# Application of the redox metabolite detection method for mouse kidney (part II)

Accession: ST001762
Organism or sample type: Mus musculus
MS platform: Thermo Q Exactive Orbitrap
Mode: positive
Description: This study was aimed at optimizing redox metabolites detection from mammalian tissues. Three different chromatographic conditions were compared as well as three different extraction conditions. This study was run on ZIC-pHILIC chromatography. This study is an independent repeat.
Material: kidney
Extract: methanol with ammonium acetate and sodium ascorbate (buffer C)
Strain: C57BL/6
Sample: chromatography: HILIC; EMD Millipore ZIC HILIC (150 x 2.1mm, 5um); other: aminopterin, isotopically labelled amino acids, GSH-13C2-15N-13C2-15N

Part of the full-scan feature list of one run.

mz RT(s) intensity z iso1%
177.123 782 2.0e5 - -
685.814 782 1.1e5 - -
811.056 782 1.0e5 - -
846.797 784 7.1e4 - -
357.224 786 2.9e5 - -
289.150 786 2.0e5 - -
976.169 788 7.4e4 - -
214.647 788 7.1e4 - -
164.930 791 1.9e5 - -
741.137 791 9.7e4 - -
369.249 793 5.4e5 1 22
185.128 793 2.1e5 - -
686.199 793 9.2e4 - -
186.912 793 8.6e4 - -
151.625 795 1.0e6 - -
275.207 795 2.1e5 - -
96.957 797 1.2e5 - -
746.215 798 8.6e4 - -
357.249 799 8.2e5 1 17
189.135 801 3.1e5 - -
198.905 801 8.9e4 - -
179.128 804 3.6e5 2 15
144.102 804 1.4e5 - -
242.161 804 1.3e5 - -
330.222 806 7.7e4 - -
261.121 806 7.1e4 - -
329.218 810 3.8e5 - -
319.161 812 3.3e5 1 15
261.192 812 3.1e5 - -
314.171 812 8.5e4 - -
252.134 815 1.7e5 - -
369.124 819 7.9e4 - -
347.142 821 4.4e5 1 15
487.213 821 1.7e5 1 25
157.170 821 1.3e5 - -
322.910 821 7.1e4 - -
326.164 823 1.7e5 - -
798.865 825 7.6e4 - -
303.202 828 1.0e5 - -
991.431 828 8.1e4 - -
659.825 830 2.6e5 - -
933.640 830 1.8e5 - -
991.804 830 1.0e5 - -
779.610 832 2.4e5 - -
779.793 832 1.7e5 - -
714.643 834 5.2e5 - -
714.810 834 4.9e5 - -
714.977 834 2.5e5 - -
835.208 834 8.2e4 - -
659.671 836 1.6e5 - -
714.476 839 2.7e5 - -
659.747 839 2.3e5 - -
650.899 839 1.4e5 - -
659.979 839 1.4e5 - -
779.337 839 1.3e5 - -
660.133 839 1.1e5 - -
304.198 839 7.2e4 - -
714.726 841 6.1e5 - -
714.560 841 4.1e5 3 102
779.519 841 2.0e5 - -
714.393 841 1.6e5 - -
779.884 841 1.6e5 - -
857.570 841 1.0e5 - -
793.742 841 8.5e4 - -
933.228 842 1.9e5 - -
779.702 842 1.7e5 - -
881.549 842 1.6e5 - -
612.767 842 8.3e4 - -
199.131 842 7.3e4 - -
177.102 844 2.9e5 - -
355.154 844 2.8e5 - -
835.310 844 1.5e5 - -
835.364 844 1.2e5 - -
934.695 844 1.1e5 - -
857.470 844 9.6e4 - -
160.076 845 8.3e5 - -
260.171 845 4.8e5 - -
991.742 845 2.9e5 - -
659.825 845 2.7e5 - -
307.161 845 2.2e5 - -
715.060 845 1.8e5 - -
84.081 845 1.7e5 - -
768.969 845 1.6e5 - -
793.545 845 1.6e5 - -
881.824 845 1.4e5 - -
835.258 845 1.3e5 - -
934.756 845 1.1e5 - -
992.991 845 9.0e4 - -
297.041 845 8.7e4 - -
169.095 847 8.1e5 - -
191.077 847 5.0e5 1 7
933.345 847 3.7e5 - -
991.617 847 3.5e5 - -
933.288 847 3.0e5 - -
933.463 847 2.8e5 - -
933.580 847 2.6e5 - -
231.069 847 2.3e5 - -
991.492 847 2.1e5 - -
755.948 847 1.9e5 - -
659.902 847 1.8e5 - -
779.428 847 1.8e5 - -
755.710 847 1.5e5 - -
650.976 847 1.5e5 - -
992.055 847 1.4e5 1 44
651.052 847 1.4e5 - -
659.593 847 1.3e5 - -
358.200 847 1.0e5 - -
769.606 847 9.7e4 - -
704.888 847 9.2e4 - -
363.046 847 8.7e4 - -
209.074 847 8.0e4 - -
721.451 847 7.7e4 - -
203.070 847 7.6e4 - -
857.370 847 7.3e4 - -
155.127 848 7.5e5 - -
129.102 848 2.5e5 - -
881.770 848 1.9e5 - -
704.972 848 1.8e5 2 61
137.103 848 1.7e5 - -
225.052 848 1.7e5 - -
226.086 848 1.5e5 - -
793.596 848 1.3e5 - -
933.816 848 1.2e5 - -
769.333 848 1.2e5 - -
715.144 848 1.2e5 - -
148.110 848 1.1e5 - -
721.544 848 1.0e5 - -
835.152 848 9.2e4 - -
721.633 848 9.2e4 - -
705.223 850 2.8e5 - -
705.055 850 2.8e5 - -
835.416 850 2.0e5 - -
769.060 850 1.7e5 - -
793.494 850 1.6e5 - -
835.205 850 1.6e5 - -
755.804 850 1.5e5 - -
933.169 850 1.4e5 - -
755.853 850 1.1e5 - -
318.213 850 9.9e4 - -
769.514 850 8.8e4 - -
147.106 850 8.3e4 - -
291.024 850 7.8e4 - -
857.671 850 7.7e4 - -
933.523 851 2.8e5 - -
991.553 851 2.5e5 - -
933.639 851 1.7e5 - -
755.902 851 1.3e5 - -
881.938 851 1.2e5 - -
769.425 851 1.0e5 - -
651.129 851 9.6e4 - -
988.990 851 8.7e4 - -
991.428 853 1.3e5 2 158
793.797 854 1.4e5 - -
933.404 856 3.0e5 - -
991.679 856 2.8e5 - -
705.307 856 2.6e5 - -
769.242 856 2.1e5 - -
769.151 856 1.5e5 - -
793.645 856 1.0e5 - -
933.873 856 9.6e4 - -
161.079 856 8.9e4 - -
651.207 856 6.9e4 - -
991.867 857 2.2e5 - -
755.757 857 1.4e5 - -
705.139 859 3.1e5 - -
793.447 859 1.7e5 - -
933.699 859 1.5e5 - -
881.660 859 1.4e5 - -
881.438 859 1.2e5 - -
991.992 859 1.2e5 - -
881.382 859 1.0e5 3 149
881.830 859 8.2e4 - -
933.110 859 7.0e4 - -
881.495 860 2.2e5 - -
881.882 860 1.3e5 - -
933.758 860 1.1e5 - -
123.594 862 1.7e5 - -
835.259 862 7.8e4 - -
690.171 862 7.4e4 - -
255.097 865 6.8e5 - -
218.186 865 2.8e5 1 13
881.605 865 2.2e5 - -
835.149 865 1.2e5 - -
793.344 866 8.5e4 - -
175.109 869 1.2e5 - -
256.100 869 9.1e4 - -
933.345 871 2.0e5 - -
705.390 872 1.4e5 - -
175.110 877 2.6e5 - -
835.152 880 1.3e5 - -
158.092 881 1.7e5 - -
130.097 881 1.6e5 - -
219.083 881 1.4e5 - -
116.071 881 1.2e5 - -
992.056 881 1.1e5 - -
70.065 883 1.2e5 - -
197.101 884 4.2e5 - -
118.086 886 8.4e5 - -
258.110 886 3.3e5 - -
162.112 886 3.0e5 - -
